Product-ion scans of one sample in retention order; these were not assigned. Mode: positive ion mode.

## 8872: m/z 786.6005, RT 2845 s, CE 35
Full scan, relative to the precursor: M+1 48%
'502.4296','1.000'|'506.2134','0.432'|'516.5154','0.354'|'520.8915','0.259'|'524.5439','0.517'|'603.4227','0.264'|'645.4128','0.569'|'674.7776','0.356'
'731.0782','0.201'|'736.2597','0.194'|'750.4025','0.271'|'759.4514','0.438'|'768.3970','0.725'|'778.8361','0.219'

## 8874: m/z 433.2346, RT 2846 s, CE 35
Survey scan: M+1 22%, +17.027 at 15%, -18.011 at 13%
'243.1653','0.073'|'261.2255','0.261'|'317.3484','0.031'|'335.2917','1.000'|'415.0932','0.323'

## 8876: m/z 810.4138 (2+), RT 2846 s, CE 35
'665.9334','0.083'|'666.6397','0.072'|'680.0765','0.515'|'681.0291','0.106'|'722.5729','0.129'|'736.5435','1.000'|'737.4225','0.176'|'787.8360','0.094'
'788.5681','0.074'|'802.0633','0.134'|'1065.4020','0.082'|'1164.4709','0.193'|'1165.6006','0.137'|'1221.4630','0.067'

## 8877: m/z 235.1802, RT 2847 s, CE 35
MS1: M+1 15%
'86.0772','1.000'|'87.1180','0.061'|'166.0480','0.030'

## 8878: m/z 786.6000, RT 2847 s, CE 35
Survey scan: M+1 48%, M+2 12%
'495.4514','0.217'|'502.3124','0.810'|'504.3488','0.255'|'506.5497','1.000'|'524.2982','0.598'|'547.1758','0.161'|'587.9958','0.285'|'603.6156','0.136'
'674.9002','0.187'|'740.3709','0.198'|'759.0818','0.261'|'767.7818','0.154'|'768.6729','0.222'|'769.5027','0.281'

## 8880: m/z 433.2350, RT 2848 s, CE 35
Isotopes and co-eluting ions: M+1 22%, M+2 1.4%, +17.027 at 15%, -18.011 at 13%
'243.2373','0.079'|'261.2027','0.248'|'317.2863','0.038'|'335.2635','1.000'|'415.1684','0.285'

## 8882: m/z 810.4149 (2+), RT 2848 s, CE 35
'666.1674','0.161'|'680.0964','0.556'|'681.1716','0.106'|'722.5842','0.115'|'736.5198','1.000'|'737.5157','0.225'|'787.8586','0.068'|'788.4986','0.074'
'802.0033','0.147'|'1065.4043','0.097'|'1066.4800','0.068'|'1164.4572','0.184'|'1165.4587','0.122'|'1221.4062','0.086'

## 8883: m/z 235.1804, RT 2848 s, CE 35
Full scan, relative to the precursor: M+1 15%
'86.0438','1.000'|'87.0459','0.057'|'166.0674','0.030'

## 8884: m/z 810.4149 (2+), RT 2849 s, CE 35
'666.2866','0.114'|'679.8288','0.113'|'680.4942','0.410'|'723.1381','0.106'|'736.9526','1.000'|'737.9171','0.057'|'788.3331','0.114'|'802.3178','0.392'
'803.0229','0.097'|'1065.5630','0.062'|'1066.5005','0.071'|'1164.3552','0.083'|'1165.4468','0.139'|'1166.4794','0.076'

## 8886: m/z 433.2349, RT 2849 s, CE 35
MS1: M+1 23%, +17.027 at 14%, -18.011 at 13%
'172.9905','0.021'|'243.2513','0.084'|'261.2627','0.246'|'317.3679','0.035'|'335.2951','1.000'|'415.0874','0.333'

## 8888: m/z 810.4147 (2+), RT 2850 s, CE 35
'666.0690','0.209'|'679.8405','0.516'|'680.4526','0.380'|'681.1048','0.163'|'723.1575','0.156'|'736.3480','0.968'|'737.1252','1.000'|'788.0781','0.248'
'793.5270','0.137'|'801.7509','0.197'|'1065.4402','0.150'|'1164.4326','0.301'|'1165.5142','0.188'|'1221.5171','0.130'

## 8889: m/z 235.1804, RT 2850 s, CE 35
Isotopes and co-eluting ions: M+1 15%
'86.0436','1.000'|'87.0285','0.059'|'166.1704','0.038'

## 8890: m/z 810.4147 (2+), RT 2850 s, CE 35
'666.2332','0.180'|'680.2148','0.634'|'680.9976','0.177'|'723.1097','0.181'|'736.5037','0.562'|'737.1508','1.000'|'788.2852','0.158'|'793.8611','0.087'
'802.2288','0.677'|'803.0167','0.099'|'1066.3990','0.101'|'1164.3945','0.161'|'1165.5126','0.228'|'1222.4884','0.129'

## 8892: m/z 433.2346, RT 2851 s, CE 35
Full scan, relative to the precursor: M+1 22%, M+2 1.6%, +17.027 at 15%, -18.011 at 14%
'261.2326','0.254'|'317.3869','0.039'|'335.2824','1.000'|'415.0739','0.309'

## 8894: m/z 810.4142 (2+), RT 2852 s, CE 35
'666.0736','0.109'|'680.0710','0.462'|'681.0690','0.121'|'722.3621','0.073'|'723.1200','0.075'|'736.5898','1.000'|'737.6475','0.201'|'788.0162','0.132'
'793.1888','0.062'|'801.7638','0.142'|'1065.4030','0.074'|'1164.4388','0.190'|'1165.4987','0.127'|'1221.4753','0.071'

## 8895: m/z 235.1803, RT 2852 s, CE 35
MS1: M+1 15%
'86.0351','1.000'|'87.0353','0.060'|'166.1455','0.039'

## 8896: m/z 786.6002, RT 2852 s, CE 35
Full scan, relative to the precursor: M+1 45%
'341.0376','0.112'|'351.4049','0.187'|'502.4311','0.734'|'506.0184','0.343'|'507.5010','0.126'|'518.9715','0.105'|'519.8696','0.108'|'520.4900','0.123'
'524.4837','1.000'|'603.5449','0.169'|'644.7872','0.174'|'678.1461','0.095'|'768.3112','0.298'|'770.1006','0.225'

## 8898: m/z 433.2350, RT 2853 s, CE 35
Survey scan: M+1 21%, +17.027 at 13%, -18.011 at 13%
'243.2208','0.064'|'261.2423','0.247'|'317.3759','0.030'|'335.2788','1.000'|'415.0956','0.340'

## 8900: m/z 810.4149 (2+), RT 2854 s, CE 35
'665.8470','0.085'|'679.8266','0.292'|'680.5870','0.345'|'723.1067','0.075'|'736.6172','1.000'|'737.5670','0.214'|'787.8149','0.086'|'788.5038','0.101'
'793.3005','0.073'|'802.0429','0.110'|'1065.4540','0.089'|'1164.4139','0.186'|'1165.4731','0.122'|'1221.4700','0.075'

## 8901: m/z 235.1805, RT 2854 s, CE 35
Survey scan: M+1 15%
'86.0697','1.000'|'87.0673','0.068'|'166.0588','0.029'

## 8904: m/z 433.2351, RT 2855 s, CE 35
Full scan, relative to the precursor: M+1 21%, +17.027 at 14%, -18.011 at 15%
'243.2210','0.064'|'261.2393','0.258'|'317.2469','0.034'|'335.2549','1.000'|'336.2026','0.021'|'415.0751','0.321'

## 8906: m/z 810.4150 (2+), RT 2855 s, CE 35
'666.0784','0.237'|'680.0682','0.865'|'681.0835','0.152'|'722.6274','0.210'|'736.3534','1.000'|'737.0539','0.867'|'737.9160','0.084'|'788.0942','0.243'
'801.8260','0.251'|'1065.4550','0.139'|'1164.4335','0.300'|'1165.4867','0.189'|'1221.5299','0.109'|'1222.5624','0.090'

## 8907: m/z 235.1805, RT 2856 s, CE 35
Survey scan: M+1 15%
'86.0523','1.000'|'87.1765','0.056'|'166.1533','0.031'

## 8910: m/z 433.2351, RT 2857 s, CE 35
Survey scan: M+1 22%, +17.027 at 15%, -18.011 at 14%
'243.2310','0.079'|'261.2254','0.273'|'317.3829','0.037'|'335.2602','1.000'|'415.0699','0.336'

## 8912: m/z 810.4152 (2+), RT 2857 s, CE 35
'665.8325','0.081'|'679.8196','0.292'|'680.5172','0.357'|'722.6290','0.126'|'736.5663','1.000'|'737.5692','0.244'|'787.9296','0.116'|'788.6111','0.079'
'793.5529','0.069'|'802.0673','0.104'|'1065.4170','0.085'|'1164.4561','0.189'|'1165.4708','0.139'|'1221.4360','0.075'

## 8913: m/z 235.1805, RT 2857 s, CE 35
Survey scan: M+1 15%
'86.0322','1.000'|'87.1327','0.054'|'166.1282','0.030'

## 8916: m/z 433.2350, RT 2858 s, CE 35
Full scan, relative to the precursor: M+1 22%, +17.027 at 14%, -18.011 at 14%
'243.2887','0.073'|'261.2141','0.257'|'317.2316','0.038'|'335.2611','1.000'|'415.1400','0.318'

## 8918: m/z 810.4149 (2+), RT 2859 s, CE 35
'666.2531','0.266'|'680.0324','0.878'|'681.0123','0.191'|'722.3502','0.161'|'723.0782','0.141'|'736.3451','1.000'|'737.0610','0.950'|'787.8200','0.189'
'788.6546','0.174'|'801.7643','0.266'|'1065.4740','0.168'|'1164.4664','0.315'|'1165.5219','0.225'|'1221.5079','0.137'

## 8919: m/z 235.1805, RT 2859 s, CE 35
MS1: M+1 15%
'86.0273','1.000'|'87.1330','0.064'|'166.0552','0.033'

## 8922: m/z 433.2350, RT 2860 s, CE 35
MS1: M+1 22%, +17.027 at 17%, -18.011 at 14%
'243.2120','0.071'|'261.2507','0.287'|'317.3560','0.040'|'335.2716','1.000'|'415.0999','0.349'

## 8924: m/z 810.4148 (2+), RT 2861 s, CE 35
'665.8511','0.088'|'666.5562','0.077'|'679.8751','0.337'|'680.5273','0.255'|'722.4385','0.079'|'723.0649','0.085'|'736.5353','1.000'|'737.5143','0.207'
'788.1270','0.176'|'801.8278','0.141'|'1065.4247','0.083'|'1164.5457','0.197'|'1165.5105','0.114'|'1221.4822','0.070'

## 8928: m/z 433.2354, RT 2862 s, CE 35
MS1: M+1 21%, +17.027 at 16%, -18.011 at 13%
'243.2646','0.080'|'261.2219','0.275'|'317.3052','0.038'|'335.2923','1.000'|'415.1459','0.328'

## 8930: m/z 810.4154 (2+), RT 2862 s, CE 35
'666.0975','0.115'|'680.0435','0.515'|'681.0388','0.120'|'722.6313','0.132'|'736.6088','1.000'|'737.5675','0.183'|'788.1032','0.139'|'793.6065','0.069'
'801.7711','0.123'|'1065.4421','0.075'|'1164.4832','0.178'|'1165.4436','0.112'|'1221.4897','0.086'|'1222.5667','0.064'

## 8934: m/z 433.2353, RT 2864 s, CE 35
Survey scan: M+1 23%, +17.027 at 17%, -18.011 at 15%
'243.2657','0.069'|'261.2296','0.264'|'335.2632','1.000'|'336.3131','0.021'|'415.0583','0.348'

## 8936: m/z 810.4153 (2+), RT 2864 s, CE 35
'665.8398','0.063'|'666.5612','0.064'|'680.0598','0.509'|'680.9325','0.080'|'722.6113','0.123'|'736.5942','1.000'|'737.4628','0.133'|'787.8549','0.096'
'788.5667','0.071'|'802.0360','0.118'|'1065.3870','0.082'|'1164.5205','0.202'|'1165.5159','0.109'|'1221.4657','0.062'

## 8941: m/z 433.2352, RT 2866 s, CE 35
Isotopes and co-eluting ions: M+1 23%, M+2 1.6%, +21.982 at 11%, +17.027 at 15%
'243.2383','0.072'|'261.2050','0.249'|'317.2565','0.037'|'335.2599','1.000'|'415.1540','0.293'

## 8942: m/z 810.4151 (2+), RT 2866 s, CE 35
'665.9461','0.101'|'679.8420','0.259'|'680.4827','0.307'|'722.4211','0.061'|'723.1187','0.077'|'736.6007','1.000'|'737.6077','0.173'|'787.8479','0.079'
'788.5419','0.089'|'793.5467','0.059'|'802.0350','0.111'|'1164.4532','0.172'|'1165.5317','0.108'|'1221.4521','0.083'

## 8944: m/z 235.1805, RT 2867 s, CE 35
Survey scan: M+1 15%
'86.0796','1.000'|'87.0756','0.552'|'151.0955','0.040'|'166.1107','0.333'

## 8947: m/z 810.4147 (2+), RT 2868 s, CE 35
'665.8762','0.142'|'666.4943','0.088'|'680.0516','0.831'|'681.0686','0.145'|'722.6911','0.217'|'736.3654','1.000'|'737.1004','0.978'|'788.0535','0.226'
'793.5853','0.112'|'801.8226','0.238'|'1065.4282','0.108'|'1164.4248','0.290'|'1165.4532','0.178'|'1221.5778','0.145'

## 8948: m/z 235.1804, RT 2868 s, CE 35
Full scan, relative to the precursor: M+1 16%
'86.0551','1.000'|'87.0496','0.053'|'166.1614','0.036'

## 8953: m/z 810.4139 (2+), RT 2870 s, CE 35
'666.1161','0.127'|'680.0800','0.477'|'680.9998','0.104'|'722.4536','0.065'|'723.1936','0.063'|'736.6193','1.000'|'737.6929','0.141'|'787.7717','0.085'
'788.4860','0.111'|'802.1082','0.125'|'1065.4517','0.090'|'1164.4734','0.159'|'1165.4717','0.101'|'1221.4851','0.074'

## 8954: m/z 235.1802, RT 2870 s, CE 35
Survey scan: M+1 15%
'86.0559','1.000'|'87.0770','0.061'|'166.1090','0.024'

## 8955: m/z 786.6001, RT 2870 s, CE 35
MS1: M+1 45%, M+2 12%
'492.2301','0.218'|'502.4799','1.000'|'506.4156','0.682'|'520.2631','0.245'|'524.4459','0.882'|'553.4203','0.334'|'674.3779','0.305'|'686.3212','0.203'
'695.2380','0.212'|'741.4907','0.194'|'743.4212','0.202'|'759.4012','0.443'|'767.5397','0.419'|'768.6705','0.447'

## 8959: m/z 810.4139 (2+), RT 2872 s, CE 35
'666.1147','0.119'|'679.8610','0.295'|'680.6108','0.295'|'722.5939','0.126'|'736.5939','1.000'|'737.6136','0.172'|'787.8151','0.078'|'788.4750','0.091'
'802.0692','0.117'|'1065.5002','0.089'|'1164.4248','0.190'|'1165.4897','0.109'|'1221.5092','0.082'|'1222.5170','0.048'

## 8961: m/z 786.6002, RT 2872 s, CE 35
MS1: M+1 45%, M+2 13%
'415.5001','0.157'|'502.3809','1.000'|'506.1330','0.360'|'520.3251','0.206'|'524.4064','0.535'|'645.1203','0.214'|'704.7131','0.200'|'739.6443','0.230'
'750.3571','0.203'|'754.5069','0.382'|'759.5856','0.542'|'768.2619','0.297'|'769.5543','0.572'|'777.7502','0.332'

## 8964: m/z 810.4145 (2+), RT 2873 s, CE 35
'666.1080','0.227'|'680.0801','0.811'|'681.0402','0.180'|'722.6461','0.218'|'736.3853','1.000'|'737.0539','0.874'|'787.8607','0.151'|'788.4611','0.091'
'793.4965','0.075'|'801.7825','0.175'|'1065.4858','0.145'|'1164.4324','0.291'|'1165.5776','0.178'|'1221.5360','0.127'

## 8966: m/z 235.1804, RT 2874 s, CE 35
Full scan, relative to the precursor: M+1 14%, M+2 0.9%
'86.0445','1.000'|'87.1509','0.050'|'166.1745','0.033'

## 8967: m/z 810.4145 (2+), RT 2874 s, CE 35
'666.5844','0.166'|'680.2146','0.821'|'681.0907','0.117'|'722.7900','0.209'|'736.4460','0.682'|'737.0577','1.000'|'788.2115','0.238'|'801.8355','0.463'
'802.4957','0.260'|'1065.4556','0.105'|'1164.4995','0.254'|'1165.5173','0.236'|'1221.5288','0.105'|'1222.4834','0.104'

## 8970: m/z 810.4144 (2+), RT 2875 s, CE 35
'666.1138','0.109'|'680.0795','0.526'|'681.1119','0.091'|'722.5907','0.120'|'736.5507','1.000'|'737.5069','0.170'|'787.7868','0.056'|'788.4791','0.102'
'793.5423','0.064'|'801.8242','0.138'|'1065.4039','0.063'|'1164.4200','0.186'|'1165.4862','0.126'|'1221.5991','0.080'

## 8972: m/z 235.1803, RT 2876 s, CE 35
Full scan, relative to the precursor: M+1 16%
'86.0862','1.000'|'87.0602','0.067'|'166.0771','0.027'

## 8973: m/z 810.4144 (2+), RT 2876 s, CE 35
'666.5980','0.119'|'680.2953','0.669'|'722.6722','0.161'|'736.6539','1.000'|'737.4809','0.288'|'788.2138','0.184'|'793.7332','0.069'|'802.1034','0.700'
'1065.3827','0.078'|'1066.4509','0.079'|'1164.4323','0.184'|'1165.4506','0.204'|'1166.5007','0.069'|'1222.5415','0.102'

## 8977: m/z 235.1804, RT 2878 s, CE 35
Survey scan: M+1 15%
'86.0399','1.000'|'87.0795','0.061'|'166.1871','0.037'

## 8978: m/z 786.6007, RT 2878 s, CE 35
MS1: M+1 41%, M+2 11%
'268.0089','0.454'|'502.4374','0.939'|'506.4566','1.000'|'524.1979','0.789'|'537.2208','0.243'|'644.5880','0.419'|'645.6639','0.402'|'668.5097','0.353'
'687.6943','0.221'|'731.6292','0.395'|'740.3135','0.687'|'759.6641','0.542'|'767.5068','0.432'|'768.4245','0.478'

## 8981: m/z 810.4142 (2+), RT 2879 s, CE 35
'665.8368','0.122'|'666.5542','0.186'|'679.8588','0.575'|'680.5761','0.425'|'723.1552','0.148'|'736.3796','1.000'|'737.1353','0.979'|'787.7922','0.138'
'788.5472','0.192'|'802.0421','0.201'|'1065.4810','0.121'|'1164.4382','0.290'|'1165.4634','0.193'|'1221.5245','0.125'

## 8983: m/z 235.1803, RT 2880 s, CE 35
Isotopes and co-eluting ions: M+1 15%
'86.0532','1.000'|'87.0158','0.054'|'166.1377','0.033'

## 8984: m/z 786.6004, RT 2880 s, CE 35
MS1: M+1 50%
'285.9232','0.151'|'432.0299','0.134'|'502.3710','1.000'|'506.5075','0.894'|'514.2932','0.138'|'524.1318','0.490'|'545.5160','0.185'|'548.1144','0.465'
'603.4339','0.304'|'646.6743','0.145'|'743.6429','0.134'|'759.4578','0.818'|'768.2617','0.837'|'769.1241','0.155'

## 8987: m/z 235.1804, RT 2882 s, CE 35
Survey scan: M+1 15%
'86.0246','1.000'|'87.0364','0.058'|'166.0315','0.031'

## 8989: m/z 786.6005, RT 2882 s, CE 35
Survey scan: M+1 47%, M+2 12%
'260.7361','0.171'|'276.9471','0.178'|'281.3163','0.161'|'502.3325','1.000'|'506.3070','0.306'|'524.2642','0.950'|'548.4429','0.260'|'553.1562','0.244'
'554.0482','0.160'|'590.3325','0.164'|'603.3444','0.273'|'668.3624','0.458'|'743.4269','0.292'|'759.2717','0.439'

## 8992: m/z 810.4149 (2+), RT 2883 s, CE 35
'666.0739','0.115'|'680.0496','0.438'|'680.9954','0.076'|'722.3106','0.073'|'723.0967','0.065'|'736.6824','1.000'|'788.0612','0.141'|'793.2277','0.049'
'801.7022','0.116'|'1065.4714','0.070'|'1164.3904','0.164'|'1165.5133','0.097'|'1221.4821','0.064'|'1222.5056','0.045'

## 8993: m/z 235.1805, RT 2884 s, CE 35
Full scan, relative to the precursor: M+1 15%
'86.0087','1.000'|'87.0431','0.062'|'166.0734','0.029'

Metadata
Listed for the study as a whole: Jatropha curcas, blank sample
Mass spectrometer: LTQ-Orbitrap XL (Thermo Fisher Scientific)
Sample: tissue: fruit; organism: Jatropha curcas; dev stage: stage 1 (female flower-buds); isolate: KDRI2022_SE15_JC0001
Study: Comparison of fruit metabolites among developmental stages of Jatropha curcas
